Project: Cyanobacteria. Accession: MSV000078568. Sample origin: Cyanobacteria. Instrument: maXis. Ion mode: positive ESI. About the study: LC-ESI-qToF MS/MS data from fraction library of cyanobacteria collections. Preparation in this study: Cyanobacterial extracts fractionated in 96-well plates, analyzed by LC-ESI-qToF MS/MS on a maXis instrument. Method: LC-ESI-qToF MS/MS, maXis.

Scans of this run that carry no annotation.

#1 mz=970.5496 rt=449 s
147.0854 = 66; 226.9544 = 75; 313.1436 = 61; 349.1561 = 58; 362.9555 = 75; 430.9799 = 59; 463.1814 = 59; 520.3249 = 79;
534.7398 = 61; 564.3989 = 63; 610.2770 = 100; 637.2572 = 63; 739.8662 = 72; 755.4723 = 59; 786.5312 = 63; 810.4470 = 62;
871.3951 = 61; 968.5082 = 63

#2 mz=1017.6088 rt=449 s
406.2576 = 5; 407.2598 = 5; 499.3508 = 5; 520.3242 = 100; 521.3274 = 34; 522.3275 = 13

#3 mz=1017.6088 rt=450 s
406.2561 = 5; 520.3245 = 100; 521.3262 = 48; 522.3318 = 10

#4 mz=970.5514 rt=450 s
136.0394 = 48; 226.9484 = 43; 265.0525 = 48; 265.9345 = 44; 314.1731 = 44; 315.0163 = 55; 514.8727 = 51; 520.3162 = 71;
521.3228 = 100; 556.3995 = 47; 560.3120 = 47; 610.2949 = 48; 666.0957 = 44; 676.4489 = 44; 854.3605 = 48; 868.7474 = 55;
895.8971 = 44; 951.5662 = 47

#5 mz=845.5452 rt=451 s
374.2643 = 13; 434.2877 = 100; 435.2897 = 32; 436.2929 = 7

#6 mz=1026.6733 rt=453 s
105.0632 = 6; 226.9509 = 9; 374.2692 = 7; 379.9174 = 6; 398.1923 = 6; 419.2320 = 6; 426.9973 = 5; 434.2198 = 5;
434.2883 = 100; 435.2906 = 48; 436.2894 = 12; 448.8552 = 6; 481.1599 = 6; 568.1199 = 6; 586.7310 = 6; 615.4216 = 5;
618.8433 = 6; 783.4238 = 6

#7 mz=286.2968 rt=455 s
103.0737 = 37; 115.0718 = 17; 121.0983 = 21; 127.9846 = 21; 144.1050 = 26; 151.0722 = 17; 178.9660 = 18; 186.9439 = 16;
187.1725 = 20; 195.0735 = 17; 208.0110 = 19; 215.2107 = 23; 220.9413 = 32; 229.2200 = 17; 267.1555 = 18; 284.2303 = 18;
284.2922 = 54; 284.3305 = 100

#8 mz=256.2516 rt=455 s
102.0901 = 100; 163.1454 = 43; 254.2458 = 46

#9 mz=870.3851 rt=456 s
155.0706 = 32; 158.9657 = 36; 341.8680 = 38; 376.2374 = 35; 382.2793 = 35; 444.2022 = 57; 446.2237 = 35; 455.2354 = 46;
492.3864 = 45; 519.3425 = 40; 565.1257 = 35; 615.2195 = 33; 690.5256 = 33; 691.3102 = 78; 755.7328 = 39; 773.6175 = 37;
850.5428 = 33; 868.5259 = 100

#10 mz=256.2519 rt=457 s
86.1087 = 62; 102.0931 = 57; 121.1049 = 62; 182.1561 = 69; 195.1792 = 60; 195.9138 = 68; 197.1022 = 68; 207.9165 = 78;
214.9305 = 100; 217.0948 = 63; 219.2111 = 77; 222.0844 = 60; 222.1348 = 58; 241.0716 = 62; 245.9190 = 78; 254.1855 = 66

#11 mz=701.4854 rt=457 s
137.0436 = 34; 220.9323 = 39; 226.9485 = 100; 233.1656 = 41; 243.9382 = 40; 262.8629 = 44; 289.1799 = 39; 350.7782 = 37;
362.9203 = 44; 398.1841 = 40; 443.1936 = 43; 449.6732 = 41; 629.3177 = 37; 635.8395 = 34; 659.2651 = 40; 686.2753 = 34;
698.3698 = 49; 699.2442 = 40

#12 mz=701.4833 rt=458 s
115.0549 = 42; 143.0465 = 42; 158.9659 = 41; 226.9522 = 65; 227.0861 = 42; 296.1012 = 51; 307.1363 = 46; 390.2782 = 43;
430.9022 = 55; 498.3622 = 47; 545.1575 = 41; 619.7007 = 42; 631.4245 = 100; 632.4212 = 41; 663.5038 = 50; 681.3015 = 42;
685.6041 = 51; 692.8609 = 43

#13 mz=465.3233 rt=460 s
99.0825 = 31; 125.0614 = 38; 134.9990 = 32; 135.1193 = 32; 141.9561 = 39; 159.0764 = 39; 161.1286 = 31; 226.9482 = 52;
281.1421 = 32; 329.2882 = 31; 332.8730 = 34; 418.2916 = 30; 429.4479 = 31; 445.2714 = 35; 463.2793 = 100; 463.2988 = 66;
463.3950 = 36; 463.7677 = 61

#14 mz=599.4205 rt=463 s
229.1205 = 47; 231.0161 = 51; 288.8821 = 49; 293.1426 = 61; 327.9349 = 61; 336.8930 = 58; 349.7279 = 50; 415.2034 = 47;
434.2900 = 46; 434.3693 = 50; 464.9935 = 64; 465.1909 = 51; 466.3291 = 47; 496.3065 = 51; 529.2394 = 54; 596.3846 = 100;
597.3792 = 58; 597.4418 = 47

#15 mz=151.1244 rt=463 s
106.0630 = 6; 107.0758 = 6; 110.0095 = 6; 117.0571 = 6; 120.0806 = 5; 121.0304 = 6; 121.0939 = 6; 132.0828 = 5;
134.0999 = 20; 135.1034 = 100; 136.1101 = 17

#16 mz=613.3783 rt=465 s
173.1310 = 47; 177.1260 = 38; 203.0546 = 100; 219.1378 = 38; 223.1151 = 39; 293.1840 = 39; 294.0945 = 43; 308.3372 = 40;
339.0704 = 41; 372.0805 = 59; 408.3088 = 48; 411.3658 = 41; 508.3453 = 42; 544.6696 = 43; 598.4138 = 44; 599.4039 = 54;
610.3899 = 43; 611.5537 = 59

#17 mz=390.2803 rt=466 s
149.0247 = 81; 173.0891 = 61; 180.0674 = 67; 192.9422 = 81; 217.1978 = 79; 251.1271 = 65; 253.2001 = 81; 257.8893 = 67;
265.0879 = 75; 275.8914 = 75; 305.9203 = 82; 311.2725 = 70; 388.2012 = 100; 388.2640 = 63

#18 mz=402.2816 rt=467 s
95.0865 = 5; 103.0536 = 12; 105.0695 = 6; 106.0632 = 5; 109.1015 = 6; 110.9741 = 4; 120.0803 = 34; 121.0876 = 6;
131.0513 = 6; 132.0579 = 5; 144.9594 = 5; 166.0867 = 100; 167.0919 = 8; 311.3077 = 4; 322.1698 = 11; 323.1278 = 7;
381.3194 = 5; 400.2794 = 5

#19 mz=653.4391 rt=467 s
226.0637 = 75; 296.0431 = 45; 300.2007 = 53; 380.2399 = 51; 410.2569 = 100; 423.7798 = 53; 446.0605 = 45; 469.2936 = 51;
470.2962 = 44; 515.8390 = 46; 526.2322 = 45; 553.2397 = 44; 611.4011 = 58; 613.3964 = 48; 617.3746 = 44; 651.2499 = 45;
651.3921 = 64; 651.7916 = 44

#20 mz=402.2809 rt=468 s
120.0816 = 39; 121.0842 = 9; 131.0479 = 4; 133.9838 = 5; 149.0614 = 4; 166.0871 = 100; 167.0903 = 18; 237.2118 = 4;
265.9626 = 6; 283.2658 = 5; 320.1552 = 5; 331.2670 = 5; 356.3025 = 6; 364.7245 = 6; 375.2548 = 5; 384.2913 = 5;
399.3059 = 5; 400.2728 = 6

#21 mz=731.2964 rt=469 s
184.8903 = 73; 226.9455 = 100; 300.2459 = 54; 314.9458 = 55; 332.8917 = 63; 372.1771 = 55; 377.1809 = 54; 385.2589 = 60;
387.1047 = 59; 450.1853 = 87; 455.3514 = 67; 466.5239 = 55; 573.0317 = 70; 688.4479 = 58; 698.3625 = 59; 705.3376 = 60;
705.4962 = 67; 727.4571 = 64

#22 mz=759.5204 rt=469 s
128.0683 = 63; 170.0863 = 58; 195.1436 = 55; 226.9545 = 100; 283.1615 = 63; 287.2347 = 66; 362.9366 = 70; 370.1336 = 70;
379.1662 = 84; 387.0930 = 55; 478.2669 = 63; 479.3163 = 62; 491.0992 = 70; 605.3300 = 55; 631.4232 = 55; 723.1863 = 55;
756.5799 = 63; 757.4888 = 58

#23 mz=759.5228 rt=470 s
104.0399 = 62; 111.0559 = 47; 149.1002 = 52; 158.9761 = 47; 226.9501 = 100; 242.9514 = 54; 282.1878 = 49; 321.1885 = 50;
432.2531 = 49; 470.3528 = 45; 489.7328 = 48; 518.2377 = 57; 535.3289 = 53; 593.1559 = 46; 688.4214 = 55; 713.2980 = 45;
714.0636 = 56; 738.4068 = 74

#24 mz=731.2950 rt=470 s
158.9661 = 73; 167.0066 = 74; 188.9606 = 60; 268.9187 = 66; 307.2403 = 84; 381.2537 = 61; 395.3746 = 69; 416.1174 = 64;
450.2020 = 63; 455.3427 = 61; 550.4913 = 63; 553.1887 = 90; 582.7572 = 61; 685.3599 = 67; 727.3986 = 60; 727.4473 = 74;
728.0052 = 61; 728.4683 = 100

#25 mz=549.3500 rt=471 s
120.9847 = 56; 123.1126 = 45; 137.1301 = 42; 155.0710 = 40; 220.9713 = 53; 227.1373 = 43; 278.8945 = 48; 326.8987 = 45;
344.2979 = 48; 361.4063 = 47; 379.3946 = 85; 397.4052 = 64; 415.4180 = 100; 482.9129 = 60; 515.7434 = 50; 526.8308 = 56;
529.2133 = 50; 546.4039 = 66

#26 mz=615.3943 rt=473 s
110.0975 = 5; 139.1205 = 5; 164.1540 = 4; 168.1092 = 4; 170.0785 = 6; 203.0546 = 30; 204.0621 = 5; 259.0798 = 4;
375.7714 = 4; 439.3906 = 4; 486.2950 = 4; 549.3947 = 5; 554.0457 = 4; 570.3526 = 5; 606.8046 = 4; 613.3350 = 8;
613.3956 = 12; 613.4645 = 100

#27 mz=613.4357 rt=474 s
98.9775 = 29; 133.0913 = 29; 152.0524 = 25; 203.0535 = 100; 204.0523 = 62; 226.9601 = 25; 255.1100 = 25; 265.1591 = 29;
311.1425 = 26; 346.2055 = 26; 395.3663 = 31; 396.3811 = 48; 413.3749 = 54; 497.2520 = 29; 523.1733 = 29; 610.2725 = 53;
610.8744 = 26; 611.5457 = 27

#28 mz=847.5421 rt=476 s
149.0027 = 78; 180.1714 = 80; 200.1313 = 97; 226.9511 = 100; 255.1130 = 70; 256.1088 = 70; 288.9161 = 86; 313.1922 = 72;
413.2231 = 78; 487.2467 = 88; 566.4229 = 72; 577.1248 = 73; 580.1790 = 70; 601.8865 = 73; 615.4551 = 75; 658.3205 = 73;
746.2439 = 73; 845.3855 = 88

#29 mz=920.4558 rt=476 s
121.0677 = 45; 134.0940 = 44; 158.9622 = 47; 167.0834 = 38; 226.9522 = 38; 313.1217 = 44; 341.1767 = 38; 348.9099 = 43;
488.9262 = 46; 541.2191 = 44; 553.1360 = 52; 571.7256 = 39; 609.2533 = 50; 610.2503 = 43; 611.2871 = 52; 724.3073 = 100;
725.3248 = 46; 856.0115 = 42

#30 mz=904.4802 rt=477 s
353.1303 = 13; 359.1346 = 10; 412.1591 = 16; 444.1945 = 10; 445.2000 = 9; 466.1691 = 9; 467.1856 = 9; 484.1843 = 18;
537.2660 = 8; 571.2979 = 11; 593.2767 = 100; 594.2764 = 40; 595.2693 = 12; 708.3376 = 83; 709.3395 = 46; 710.3454 = 18;
789.4634 = 7; 817.4979 = 13
